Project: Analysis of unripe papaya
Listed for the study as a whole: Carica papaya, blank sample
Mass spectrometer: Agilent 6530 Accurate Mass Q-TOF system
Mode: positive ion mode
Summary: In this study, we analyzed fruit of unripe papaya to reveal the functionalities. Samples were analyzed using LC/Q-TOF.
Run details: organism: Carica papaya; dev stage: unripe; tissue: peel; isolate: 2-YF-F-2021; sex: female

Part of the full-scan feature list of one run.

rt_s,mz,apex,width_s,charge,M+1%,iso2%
1083,238.302,4.3e3,6,-,-,-
1086,611.159,5.6e3,4,1,32,-
1098,924.014,3.6e3,21,-,-,-
1100,922.010,9.2e4,22,-,-,-
1101,374.144,3.3e4,4,1,17,4
1101,379.099,4.1e3,5,1,25,-
1101,395.073,3.4e3,5,-,-,-
1102,121.051,3.6e4,22,1,8,-
1108,245.170,2.5e4,6,2,34,-
1110,923.012,1.9e4,22,-,-,-
1114,270.206,2.0e4,5,1,21,-
1115,924.013,3.1e3,21,-,-,-
1118,183.186,3.3e3,4,-,-,-
1119,239.188,8.1e4,5,2,31,-
1119,477.368,4.4e4,5,1,30,6
1122,121.051,4.5e4,22,1,7,-
1124,922.010,9.7e4,22,-,-,-
1125,251.185,4.6e3,11,-,-,-
1125,149.044,1.6e4,123,-,-,-
1129,354.175,3.7e3,5,-,-,-
1133,147.044,8.3e3,5,1,14,-
1133,165.054,4.6e3,4,-,-,-
1135,405.098,4.4e3,5,-,-,-
1135,457.121,6.2e3,5,1,25,15
1135,427.170,3.9e3,6,1,24,-
1135,231.050,3.5e3,5,-,-,-
1135,399.140,1.0e5,5,1,20,4
1135,404.094,2.3e4,5,-,-,-
1135,420.068,8.8e3,6,1,21,-
1135,382.112,5.8e3,4,1,19,-
1136,127.039,3.1e3,5,-,-,-
1139,924.014,3.2e3,21,-,-,-
1143,147.044,6.7e3,5,-,-,-
1143,165.055,3.6e3,5,-,-,-
1146,922.010,8.7e4,22,1,21,-
1146,121.051,3.7e4,22,1,8,-
1152,182.190,3.6e3,9,-,-,-
1157,403.258,3.2e3,6,1,35,-
1169,922.010,8.8e4,22,1,20,-
1169,121.051,4.1e4,22,1,8,-
1190,922.010,8.6e4,22,-,-,-
1190,121.051,4.0e4,22,-,-,-
1191,89.060,1.0e4,12,-,-,-
1191,923.012,1.7e4,22,-,-,-
1191,101.096,4.8e3,12,-,-,-
1192,185.114,5.4e3,8,-,-,-
1192,163.132,8.6e4,12,1,9,-
1192,107.071,2.2e4,11,-,-,-
1192,180.159,3.8e3,12,-,-,-
1196,197.117,7.0e3,5,-,-,-
1207,924.015,3.3e3,22,-,-,-
1212,121.051,3.9e4,22,-,-,-
1214,922.010,8.9e4,22,1,18,-
1222,158.966,5.1e3,11,-,-,-
1227,493.363,9.5e3,7,-,-,-
1232,924.015,3.2e3,21,-,-,-
1234,922.010,8.1e4,22,-,-,-
1236,923.012,1.6e4,22,-,-,-
1236,121.051,4.3e4,22,-,-,-
1249,922.010,7.8e4,22,-,-,-
1257,923.012,1.6e4,22,-,-,-
1258,121.051,4.3e4,22,1,7,-
1263,924.014,3.2e3,21,-,-,-
1266,923.012,1.6e4,22,-,-,-
1281,922.010,8.0e4,22,-,-,-
1281,121.051,4.3e4,22,1,8,-
1289,122.054,3.3e3,21,-,-,-
1292,158.967,5.3e3,218,-,-,-
1303,922.010,8.1e4,22,1,19,-
1303,121.051,4.6e4,22,-,-,-
1308,122.053,4.0e3,21,-,-,-
1323,923.012,1.5e4,22,-,-,-
1324,922.010,7.7e4,22,-,-,-
1325,121.051,5.0e4,21,-,-,-
1335,188.200,8.7e3,5,1,12,-
1339,143.070,3.8e3,9,-,-,-
1339,175.096,3.1e3,8,-,-,-
1345,122.053,3.4e3,21,-,-,-
1348,922.010,7.2e4,22,1,21,-
1348,121.051,4.5e4,22,-,-,-
1358,122.053,3.5e3,21,-,-,-
1360,246.242,1.2e4,4,1,17,-
1370,922.010,7.1e4,22,1,20,-
1370,121.051,4.6e4,22,-,-,-
1382,226.179,4.6e3,5,-,-,-
1382,244.190,7.1e3,5,1,17,-
1384,492.331,4.0e3,4,1,29,-
1389,158.968,4.0e3,3,-,-,-
1392,922.010,7.0e4,21,1,20,-
1392,121.051,5.3e4,21,1,6,-
1415,922.010,7.3e4,22,1,20,-
1415,121.051,5.2e4,22,-,-,-
1415,489.332,3.7e3,4,-,-,-
1417,923.012,1.3e4,22,-,-,-
1418,191.164,5.1e3,6,1,18,-
1420,122.053,4.0e3,21,-,-,-
1423,163.075,4.5e3,7,1,21,-
1434,491.347,5.7e3,5,1,30,-
1436,922.010,6.5e4,22,-,-,-
1437,121.051,4.7e4,22,-,-,-
1445,308.207,3.6e3,5,-,-,-
1449,158.968,3.8e3,65,-,-,-
1450,105.034,4.2e3,12,-,-,-
1450,163.075,2.7e4,13,1,12,-
1460,922.010,6.6e4,22,1,20,-
1460,121.051,5.1e4,22,1,7,-
1464,239.128,8.7e4,7,1,15,3
1464,261.109,5.1e4,8,1,15,2
1465,163.075,7.3e4,7,1,11,1
1465,117.091,1.1e4,7,1,12,-
1465,105.034,9.6e3,7,1,9,-
1465,277.083,4.2e3,7,1,24,-
1465,59.050,1.0e4,7,-,-,-
1465,284.185,3.2e3,8,-,-,-
1472,222.170,4.9e3,6,-,-,-
1473,205.143,2.2e4,6,1,14,-
1473,87.044,1.1e4,6,-,-,-
1482,922.010,6.9e4,22,1,19,-
1482,121.051,5.4e4,22,-,-,-
1488,158.970,3.1e3,2,-,-,-
1492,228.195,2.9e4,16,1,18,-
1492,122.053,4.0e3,21,-,-,-
1493,250.177,3.6e3,13,-,-,-
1497,274.274,6.0e4,5,1,19,2
1500,192.138,3.8e3,6,-,-,-
1504,922.010,6.2e4,22,1,21,-
1504,230.247,4.1e3,5,-,-,-
1505,121.051,5.0e4,22,-,-,-
1516,122.053,3.7e3,21,-,-,-
1518,158.968,3.7e3,62,-,-,-
1527,922.010,6.6e4,22,1,20,-
1527,121.051,5.3e4,22,-,-,-
1527,158.153,2.0e4,6,1,11,-
1529,237.112,6.9e3,6,-,-,-
1529,115.076,5.4e3,7,-,-,-
1536,261.109,3.4e3,29,-,-,-
1547,122.053,4.4e3,21,-,-,-
1549,922.010,6.1e4,22,1,21,-
1549,121.051,5.4e4,22,-,-,-
1555,261.109,3.2e3,22,-,-,-
1560,258.243,4.0e3,5,-,-,-
1563,239.128,3.5e3,11,-,-,-
1570,922.010,6.1e4,22,1,21,-
1572,121.051,5.7e4,22,1,7,-
1572,432.238,4.1e3,5,1,42,-
1572,404.206,2.2e4,5,1,24,5
1573,387.179,2.3e4,5,1,28,6
1575,178.122,4.7e3,5,-,-,-
1575,158.968,3.3e3,34,-,-,-
1577,261.109,3.1e3,8,-,-,-
1584,122.964,4.9e3,161,-,-,-
1584,923.012,1.2e4,22,-,-,-
1585,230.247,1.8e4,6,-,-,-
1586,231.251,3.5e3,5,-,-,-
1592,922.010,5.9e4,22,-,-,-
1594,121.051,5.6e4,22,-,-,-
1595,261.109,3.2e3,50,-,-,-
1597,81.938,3.5e3,149,-,-,-
1602,239.128,3.4e3,55,-,-,-
1606,141.958,7.1e3,185,-,-,-
1617,121.051,7.4e4,22,-,-,-
1617,922.010,6.6e4,22,1,20,-
1623,149.024,3.4e3,5,-,-,-
1624,923.012,1.2e4,22,1,19,-
1624,177.054,4.7e3,5,-,-,-
1632,122.054,4.1e3,21,-,-,-
1635,302.305,6.6e3,4,-,-,-
1639,329.005,5.8e3,6,-,-,-
1639,121.051,6.8e4,22,-,-,-
1639,922.010,6.7e4,22,-,-,-
1640,327.008,5.7e3,8,-,-,-
1647,122.053,4.7e3,21,-,-,-
1661,922.010,6.1e4,22,1,21,-
1661,121.051,6.0e4,22,-,-,-
1669,433.241,4.2e3,5,-,-,-
1670,460.268,3.9e3,5,-,-,-
1670,415.211,1.9e4,5,1,29,7
1671,432.237,1.5e4,5,-,-,-
1678,923.012,1.3e4,22,-,-,-
1680,122.053,4.6e3,21,-,-,-
1684,121.051,6.6e4,22,-,-,-
1684,922.010,6.2e4,22,-,-,-
1684,111.117,7.5e3,6,-,-,-
1685,129.127,1.1e4,6,1,11,-
1707,121.051,6.6e4,22,1,7,-
1707,922.010,6.0e4,22,1,20,-
1720,122.053,4.7e3,21,-,-,-
1721,69.070,4.7e3,6,-,-,-
1722,199.169,2.9e4,6,1,15,-
1722,111.117,2.3e4,6,-,-,-
1722,239.129,3.5e3,13,-,-,-
1723,217.179,3.3e3,6,-,-,-
1729,121.051,6.9e4,22,-,-,-
1729,922.010,6.0e4,22,1,22,-
1731,163.038,4.3e3,6,-,-,-
1733,163.071,3.4e3,7,-,-,-
1735,353.267,3.8e3,6,1,24,-
1735,532.347,4.9e3,5,1,31,-
1742,231.158,3.9e3,6,-,-,-
1742,195.102,1.0e4,5,1,14,-
